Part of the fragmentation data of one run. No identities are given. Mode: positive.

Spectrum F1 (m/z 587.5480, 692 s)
88.045;96
90.976;103
111.017;143
122.068;103
139.075;126
158.965;124
173.081;130
185.152;107
193.085;103
200.945;105
205.200;157
216.922;208
233.120;126
243.011;111
253.061;117
287.163;138
295.082;99
296.963;153
310.313;109
336.930;113
352.928;107
371.185;99
386.984;124
445.475;101
459.317;105
468.188;107
476.333;138
478.347;107
518.173;120
538.358;126
543.402;105
575.847;136
583.880;138
585.278;117
585.515;124
587.544;1000

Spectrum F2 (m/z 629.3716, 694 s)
106.966;81
115.083;62
131.036;88
134.018;66
162.051;88
176.062;58
191.044;70
199.132;72
206.901;68
207.133;68
226.955;66
289.174;64
303.927;60
325.195;60
352.294;78
354.821;58
354.978;62
367.171;70
372.220;73
386.198;61
413.281;70
439.379;85
446.244;58
446.429;61
458.314;72
494.295;62
495.255;64
496.818;62
497.270;66
529.374;56
610.520;66
626.553;61
627.365;70
627.427;65
627.753;64
629.371;1000

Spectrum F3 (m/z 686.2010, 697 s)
87.041;328
216.919;277
221.083;437
222.093;283
223.069;257
226.949;254
227.051;328
239.095;575
242.287;251
258.121;215
295.106;222
300.054;219
304.022;322
320.862;203
341.018;199
342.011;306
355.070;662
357.072;293
359.036;283
360.025;267
361.030;293
373.083;241
381.266;248
409.279;225
413.314;199
429.085;823
430.092;508
431.087;470
489.070;196
647.354;209
670.516;209
682.590;241
683.432;1000
684.198;585
684.437;608
686.199;325

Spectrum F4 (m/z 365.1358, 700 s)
90.976;1000
132.987;516
166.068;526
183.180;516
184.885;568
186.168;621
193.840;400
274.175;537
274.241;495
293.095;463
298.095;400
307.155;389
324.321;421
327.102;263
349.311;242
363.247;631

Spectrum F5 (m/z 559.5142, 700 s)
87.045;213
90.978;184
125.020;166
158.965;278
162.015;217
162.043;188
176.072;206
216.924;217
223.099;166
227.953;181
253.874;202
261.215;217
283.265;202
288.927;217
288.951;224
311.290;166
346.223;152
357.139;162
412.929;292
420.233;155
423.115;155
456.744;195
489.392;170
496.556;162
500.969;162
515.328;263
516.315;260
517.318;162
518.056;166
518.984;184
519.346;184
539.609;162
557.379;545
557.445;188
557.506;314
559.519;1000

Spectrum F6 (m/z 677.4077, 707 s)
164.114;147
177.089;100
245.195;132
335.259;73
337.250;64
338.232;132
379.168;142
387.231;117
433.234;81
438.126;139
440.447;66
454.797;56
461.883;95
489.256;64
497.385;103
564.347;66
573.375;93
607.410;68
624.649;117
631.394;83
673.496;154
674.567;64
675.362;98
675.497;284
677.408;1000

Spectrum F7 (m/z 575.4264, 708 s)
80.013;172
95.082;191
130.150;181
142.097;74
189.164;210
282.312;184
294.240;81
319.965;84
329.212;159
333.162;146
348.361;129
351.169;350
351.206;78
365.223;240
389.302;175
403.247;159
403.277;139
457.331;175
463.300;563
464.303;139
464.436;120
465.294;142
469.299;91
499.364;168
517.540;133
518.431;100
527.455;129
528.359;168
532.411;155
571.781;74
573.363;560
573.445;133
573.518;133
573.598;94
575.421;1000

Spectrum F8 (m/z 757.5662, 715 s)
117.089;64
132.103;68
183.062;75
198.964;64
261.173;67
268.149;63
284.870;94
352.906;63
355.067;64
356.076;61
383.009;55
386.956;63
394.999;59
415.977;57
431.261;79
439.875;59
515.386;89
515.453;63
516.377;90
519.278;55
523.913;58
588.385;63
591.391;68
608.194;62
626.921;61
645.445;158
655.186;61
674.613;57
700.508;63
706.059;73
713.415;62
720.324;57
753.518;89
755.410;59
755.689;67
757.567;1000

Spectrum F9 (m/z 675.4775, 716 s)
87.045;165
103.036;111
107.996;137
141.070;122
155.183;117
160.964;106
167.038;117
172.107;109
176.066;106
177.106;104
178.019;107
184.887;111
197.148;111
215.149;113
238.174;135
242.083;109
243.942;117
262.147;119
322.212;137
331.184;115
339.004;111
342.862;115
344.262;113
403.024;104
451.232;104
474.390;130
563.345;285
563.431;137
631.381;172
643.439;109
671.426;117
672.441;117
672.596;120
673.442;109
673.541;152
675.481;1000

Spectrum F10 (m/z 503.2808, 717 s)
90.978;213
111.044;122
122.064;147
125.029;178
158.965;120
176.059;137
184.890;156
188.146;108
216.919;130
218.920;110
218.979;130
227.087;98
238.954;103
242.049;122
250.956;83
254.959;110
256.928;95
270.279;100
292.147;112
333.195;161
336.987;139
357.188;110
370.241;115
371.166;103
397.219;110
399.233;249
400.224;115
437.236;108
444.327;112
457.279;423
459.272;115
467.854;83
473.330;98
501.343;220
501.483;112
503.283;1000

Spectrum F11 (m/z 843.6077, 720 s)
87.045;108
117.092;102
158.968;99
186.120;144
221.153;110
243.170;101
253.087;128
298.024;104
305.149;110
306.129;86
321.878;88
346.269;101
355.215;91
367.972;137
388.139;133
409.218;86
492.826;88
499.392;93
509.325;126
529.193;133
545.366;86
624.998;95
672.876;106
683.873;104
731.494;95
741.447;95
757.507;90
761.595;93
762.623;106
781.583;88
783.591;161
839.730;183
840.514;88
841.597;108
841.967;104
843.608;1000

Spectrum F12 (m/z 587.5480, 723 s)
143.090;145
148.033;108
151.145;123
184.894;120
192.940;154
202.112;206
208.110;142
216.072;108
216.923;108
218.088;123
220.179;152
226.953;201
227.960;120
231.207;127
238.196;142
248.209;130
248.946;142
265.063;108
272.980;142
291.248;162
309.352;174
316.735;130
369.137;135
375.193;169
384.285;162
439.202;157
499.349;118
510.341;137
530.333;113
530.407;115
542.483;120
553.353;135
569.177;103
584.378;150
585.539;135
587.546;1000

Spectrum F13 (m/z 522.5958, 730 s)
109.098;139
123.938;141
125.133;134
133.031;167
149.025;141
162.999;121
176.068;129
184.892;123
185.887;134
186.929;121
236.138;113
243.943;123
251.120;152
252.881;190
270.838;131
283.139;113
310.380;162
340.229;118
365.156;175
371.153;193
381.321;146
386.172;121
404.231;134
437.191;152
449.784;165
476.385;144
480.995;136
483.007;157
483.361;123
487.342;152
505.340;129
519.251;146
519.307;159
520.322;131
520.408;121
522.594;1000

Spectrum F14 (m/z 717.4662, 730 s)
88.050;340
117.090;266
135.005;296
167.067;315
175.143;453
176.998;271
181.123;296
195.001;1000
195.034;345
200.124;286
233.185;310
250.176;301
278.137;345
329.819;350
340.174;276
372.183;271
380.036;281
388.931;286
405.463;291
417.252;271
436.259;458
437.267;325
452.807;276
491.313;276
496.288;414
515.215;301
523.462;360
545.446;301
548.395;291
554.255;271
576.501;404
609.417;384
642.564;315
655.285;276
663.462;330
717.477;369

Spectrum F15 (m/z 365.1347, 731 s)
90.974;1000
158.968;360
162.059;351
162.991;279
183.192;504
184.893;360
223.123;360
265.218;270
281.079;387
284.291;585
305.154;469
318.236;342
349.309;360

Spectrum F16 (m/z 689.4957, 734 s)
95.086;62
106.962;64
131.077;52
158.963;66
162.051;55
169.193;54
176.070;55
179.180;79
204.063;61
226.947;54
232.074;62
240.058;50
242.851;75
267.063;58
309.285;63
326.972;51
338.884;51
371.167;68
371.872;52
430.998;61
436.492;50
465.243;64
534.387;59
549.470;70
564.003;52
577.373;244
578.367;120
579.391;62
606.029;68
609.224;54
610.687;69
628.476;67
686.445;97
686.951;77
687.693;51
689.499;1000

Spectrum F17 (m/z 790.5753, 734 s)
84.064;120
139.075;94
157.116;96
240.961;88
273.971;84
302.176;93
305.131;104
324.898;99
342.174;94
350.993;78
351.217;102
352.249;86
371.147;76
371.243;101
376.180;138
399.202;80
426.290;89
447.896;89
483.308;80
487.530;81
495.268;81
506.309;107
509.239;91
535.273;104
538.525;91
590.151;78
591.171;91
618.397;80
618.438;93
663.225;122
670.155;80
670.525;102
678.437;104
729.581;96
789.068;84
790.578;1000

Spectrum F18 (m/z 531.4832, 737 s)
90.980;103
90.995;63
133.063;85
134.998;91
158.962;84
162.063;119
176.067;60
184.885;84
200.881;68
226.949;76
235.201;65
240.940;82
241.002;66
252.954;99
258.843;59
352.246;59
389.244;59
403.260;63
426.093;66
439.226;65
443.243;66
448.140;68
465.350;60
467.206;72
483.400;90
486.434;65
487.364;68
496.269;69
500.801;76
523.578;69
529.344;72
529.400;84
529.494;85
529.544;68
529.654;65
531.481;1000

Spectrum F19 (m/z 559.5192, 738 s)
90.978;154
105.073;177
134.083;145
158.966;142
162.054;128
176.066;293
195.141;128
222.978;212
232.063;136
232.894;174
252.957;139
257.046;136
302.215;145
307.111;133
321.172;159
321.318;156
341.117;128
345.201;191
371.175;119
427.219;116
430.303;159
433.008;154
445.213;133
447.363;119
469.313;119
511.315;139
512.876;125
515.317;278
517.343;130
523.392;116
524.321;168
536.876;139
541.409;133
557.264;113
557.372;125
559.513;1000

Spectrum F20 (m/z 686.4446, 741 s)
80.950;407
117.089;370
158.969;358
164.011;420
177.058;327
177.110;340
200.116;346
200.954;389
214.138;438
226.952;377
233.100;377
239.054;1000
239.108;451
240.049;358
257.057;654
297.123;346
303.710;346
313.124;426
314.148;383
323.042;340
340.236;432
345.005;364
353.214;340
420.887;346
482.161;333
487.786;370
490.961;346
550.177;340
554.396;432
644.592;383
651.312;395
677.515;340
683.434;587
683.575;401
684.306;445
684.438;500

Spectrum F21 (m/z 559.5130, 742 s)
135.006;86
135.111;89
140.970;131
158.960;72
174.861;71
200.135;98
202.119;74
216.922;84
238.840;91
241.913;72
284.816;100
294.939;107
295.243;72
327.055;83
327.343;79
337.102;114
356.249;69
403.148;72
407.378;96
430.012;69
430.058;79
452.997;81
482.823;102
490.391;98
501.583;105
503.196;139
512.348;93
513.392;71
513.496;117
514.393;83
515.315;203
516.329;81
517.463;79
540.450;89
557.446;83
559.515;1000

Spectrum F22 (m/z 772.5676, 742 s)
114.906;107
127.149;97
144.108;83
177.113;86
179.106;98
194.852;95
207.129;83
216.922;135
218.920;94
223.105;112
225.140;88
226.943;142
254.144;136
265.072;95
266.848;82
292.153;83
295.916;82
335.216;104
350.170;97
356.069;103
391.277;334
392.277;94
393.278;101
424.271;156
469.110;94
482.338;101
494.896;85
519.366;151
554.406;100
635.106;104
660.436;92
690.516;112
702.404;85
769.616;141
770.985;92
772.567;1000

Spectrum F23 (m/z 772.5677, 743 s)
87.045;216
90.978;118
103.854;118
118.093;201
182.963;120
194.126;143
200.951;173
207.138;173
210.085;123
221.135;143
239.092;148
256.084;123
267.086;143
268.094;133
270.966;145
279.132;135
285.104;193
298.140;175
334.943;143
343.223;123
350.260;140
366.981;183
391.282;414
392.286;271
393.287;165
424.265;125
443.306;115
472.354;115
519.365;133
575.973;133
687.230;155
701.425;143
708.487;158
716.510;123
769.469;135
772.568;1000

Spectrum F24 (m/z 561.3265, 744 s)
68.883;95
90.976;106
109.120;94
134.019;101
173.022;80
174.061;90
184.975;81
199.133;99
225.118;97
229.081;95
242.280;99
302.026;90
309.329;85
310.322;87
316.785;85
357.142;232
361.255;102
372.162;104
373.240;97
375.132;94
385.241;109
446.205;97
455.122;88
459.256;99
476.244;95
486.818;102
506.295;106
515.276;111
515.323;130
558.360;106
559.087;111
559.290;104
559.391;605
559.435;159
559.519;709
561.333;1000

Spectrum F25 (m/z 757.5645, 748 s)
87.043;92
157.118;97
173.149;107
185.080;92
215.165;116
216.920;116
218.920;95
221.143;90
226.952;250
235.161;113
241.115;92
243.951;107
247.157;106
277.950;90
285.004;106
288.252;90
295.123;118
298.181;97
316.963;95
332.216;120
341.178;97
371.124;99
371.235;116
409.245;94
429.785;88
453.161;99
453.305;132
474.052;102
611.419;95
645.440;135
646.438;142
691.461;116
691.510;159
753.567;90
754.400;95
757.567;1000

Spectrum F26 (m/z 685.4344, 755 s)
131.032;339
134.984;217
152.813;283
160.108;265
169.052;435
179.081;287
180.080;230
211.059;217
218.920;235
222.039;270
226.953;257
239.054;522
241.070;461
257.066;248
280.202;248
295.118;452
297.131;469
298.132;339
315.136;309
347.189;278
383.133;317
391.211;244
393.968;270
403.243;257
411.210;257
465.247;487
475.247;274
496.843;235
563.426;244
577.370;900
578.360;235
615.495;226
647.388;287
669.171;265
683.434;439
685.434;1000

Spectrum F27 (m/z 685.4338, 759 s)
131.032;105
132.104;120
141.054;114
169.046;92
177.050;86
183.060;76
184.880;115
216.929;78
226.954;131
235.210;101
239.054;317
241.107;112
242.072;80
243.933;98
258.958;75
295.121;89
315.073;83
315.140;89
345.226;84
353.112;75
357.184;86
384.213;75
389.242;84
397.160;81
455.336;80
465.249;98
486.460;90
500.992;105
547.057;84
561.589;89
577.373;225
609.392;86
615.374;98
638.267;101
683.432;173
685.431;1000

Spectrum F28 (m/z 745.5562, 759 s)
90.978;132
120.968;111
137.059;104
157.104;153
175.095;106
226.953;111
234.893;102
244.169;109
246.960;98
310.874;130
311.284;115
336.819;117
344.252;117
371.251;136
404.035;132
415.925;106
437.411;128
439.109;132
440.143;140
442.921;119
468.211;102
473.222;104
474.222;125
507.142;113
591.568;119
605.624;136
632.659;140
633.426;402
645.376;115
663.011;104
664.553;162
691.499;100
695.934;111
742.473;100
743.575;109
745.556;1000

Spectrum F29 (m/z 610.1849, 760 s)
89.058;91
149.045;197
167.055;114
221.083;328
225.047;86
239.095;359
240.093;107
241.095;132
266.998;302
268.969;98
268.995;87
270.227;89
281.050;212
285.010;390
286.015;137
299.063;354
326.957;80
336.925;80
341.014;115
344.977;92
355.068;1000
356.072;185
357.072;146
371.168;109
373.083;135
400.987;82
401.989;138
414.702;91
415.035;163
416.027;83
417.033;160
418.989;130
489.058;117
606.706;79
607.848;78
608.421;89

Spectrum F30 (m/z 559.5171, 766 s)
125.136;146
148.979;148
158.967;136
162.998;131
186.082;146
190.968;146
206.087;158
213.014;148
216.925;148
226.950;531
263.986;121
277.169;104
308.296;131
330.921;151
353.916;111
357.139;121
364.776;138
375.115;133
376.367;126
379.199;106
387.180;106
391.173;111
406.981;123
410.055;128
455.311;158
469.326;138
489.275;111
501.482;104
503.407;126
520.263;141
547.173;119
557.385;138
557.435;138
557.445;131
557.527;128
559.517;1000

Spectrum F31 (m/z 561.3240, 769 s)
90.979;70
162.050;73
175.948;82
190.122;80
206.892;88
238.066;83
255.978;71
267.257;77
277.162;73
293.926;94
295.031;68
310.312;82
318.231;86
331.263;67
368.986;98
375.167;101
384.212;109
406.319;77
420.738;67
427.123;91
449.209;85
450.993;109
457.270;92
459.058;95
503.254;68
514.401;76
515.321;145
516.328;79
517.346;73
527.742;74
536.349;91
558.450;80
559.324;68
559.379;560
559.517;495
561.321;1000

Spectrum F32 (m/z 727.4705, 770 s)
157.104;124
157.124;144
200.121;137
206.139;134
215.157;129
233.169;122
244.163;221
247.830;159
268.176;202
297.204;162
323.185;127
327.146;122
362.933;154
371.026;144
378.124;137
389.241;139
390.257;132
416.964;127
422.891;184
439.272;179
468.977;179
524.338;162
543.381;221
581.483;154
593.102;142
603.186;124
641.431;127
661.268;124
685.436;1000
686.441;226
711.004;144
724.852;142
724.995;167
725.149;154
725.490;162
727.471;296

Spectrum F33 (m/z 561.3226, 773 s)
104.995;108
135.010;89
171.068;119
177.082;108
242.117;131
242.281;108
254.902;83
259.980;80
267.271;106
298.343;101
357.173;131
365.122;108
395.209;103
457.281;218
462.854;87
486.364;87
491.383;128
493.271;135
513.380;110
515.319;241
516.334;89
516.375;117
532.192;119
536.364;101
536.862;126
558.450;115
558.503;112
558.554;94
559.377;610
559.511;239
559.554;83
559.605;106
561.324;1000

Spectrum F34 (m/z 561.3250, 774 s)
97.060;95
126.027;111
143.020;142
159.965;95
165.923;99
223.129;115
240.965;95
282.273;119
287.059;76
327.174;76
357.158;76
357.188;105
387.212;78
399.286;93
415.333;78
457.285;72
471.343;121
482.762;101
491.388;121
493.324;91
498.260;103
499.414;109
502.921;113
505.340;99
516.303;103
557.883;66
558.455;130
559.114;80
559.302;84
559.380;473
559.518;718
561.326;1000

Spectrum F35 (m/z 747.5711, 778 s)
87.043;147
123.085;141
134.092;118
166.091;98
178.104;132
200.123;114
206.138;134
206.895;102
216.919;159
231.971;114
233.925;153
234.177;96
243.945;106
244.840;104
313.212;120
335.073;106
353.818;96
425.350;110
426.992;122
537.118;110
538.397;94
595.383;108
603.506;100
604.503;120
613.047;96
631.533;116
632.063;110
633.431;163
635.427;147
636.425;96
709.052;110
726.494;130
745.423;120
745.565;210
745.716;100
747.569;1000

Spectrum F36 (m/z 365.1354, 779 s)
90.983;808
162.045;333
162.996;533
175.029;458
177.081;550
183.186;1000
244.924;508
254.981;483
305.141;242
320.256;258
349.322;342
350.315;467
352.387;358
363.239;517

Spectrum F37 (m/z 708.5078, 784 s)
97.103;77
176.072;71
186.125;77
190.119;78
226.954;71
251.195;77
277.158;93
286.153;77
322.160;71
323.152;76
323.179;86
350.203;73
434.279;86
439.191;87
439.284;71
462.283;119
495.261;465
496.042;74
496.269;156
551.328;688
552.324;449
552.415;84
553.319;154
571.571;71
574.421;121
607.388;1000
608.389;639
609.389;156
663.452;913
664.449;543
665.455;159
666.457;92
704.519;83
705.538;241
706.512;96
706.803;93

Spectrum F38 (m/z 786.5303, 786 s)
97.914;78
105.068;59
107.136;63
115.079;61
121.079;70
122.094;178
123.091;128
124.086;1000
124.109;101
125.083;76
126.040;57
126.075;72
126.102;66
128.077;62
163.006;83
164.930;57
229.143;72
265.220;84
273.201;90
426.129;65
450.955;61
456.910;75
465.225;59
533.058;61
562.846;59
578.766;62
609.391;58
611.030;78
662.984;71
663.153;68
663.423;63
664.461;65
742.430;70
761.405;61
777.379;58
786.541;105

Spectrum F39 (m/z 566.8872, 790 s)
90.978;130
91.048;189
129.892;113
140.891;144
158.963;537
184.061;103
198.863;127
208.942;156
223.099;127
226.950;1000
227.009;144
227.953;130
230.925;132
232.893;132
282.289;106
294.939;288
298.349;103
299.300;240
304.996;139
310.308;225
311.298;113
327.339;122
358.097;98
362.952;137
371.174;285
371.255;115
388.389;94
420.995;115
429.279;120
525.303;108
533.531;115
563.856;149
565.306;141
565.314;139
565.332;218
565.376;211

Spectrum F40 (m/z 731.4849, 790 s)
104.997;64
133.084;64
158.964;162
159.003;76
167.180;78
226.953;172
242.925;65
252.869;83
320.868;71
396.914;65
422.833;72
436.314;65
456.830;70
515.178;71
524.893;64
551.321;83
552.341;81
562.422;64
593.503;69
607.381;89
675.962;69
685.426;113
686.436;825
686.701;74
687.271;65
687.437;1000
687.594;67
688.441;341
688.649;80
689.534;67
691.128;71
713.517;69
727.454;98
728.471;65
728.999;70
729.488;107

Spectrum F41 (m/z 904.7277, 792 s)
124.090;111
158.961;155
198.154;93
226.949;708
227.949;107
234.891;95
238.251;104
242.281;1000
243.151;106
243.284;285
243.940;146
244.170;93
245.114;172
245.146;92
261.090;92
294.934;92
312.043;92
362.926;259
364.920;111
419.732;111
430.915;639
498.900;136
499.906;130
551.326;136
566.885;345
566.996;106
607.383;99
608.393;127
663.463;111
664.452;134
686.435;109
734.038;132
770.836;109
828.803;97
877.809;106
902.834;95

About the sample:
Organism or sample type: Pseudomonas aeruginosa
Mass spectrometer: maXis
Preparation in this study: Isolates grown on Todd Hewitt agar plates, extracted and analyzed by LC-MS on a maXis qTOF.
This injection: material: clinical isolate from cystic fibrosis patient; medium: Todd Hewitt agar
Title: CF Strains Todd Hewitt Agar
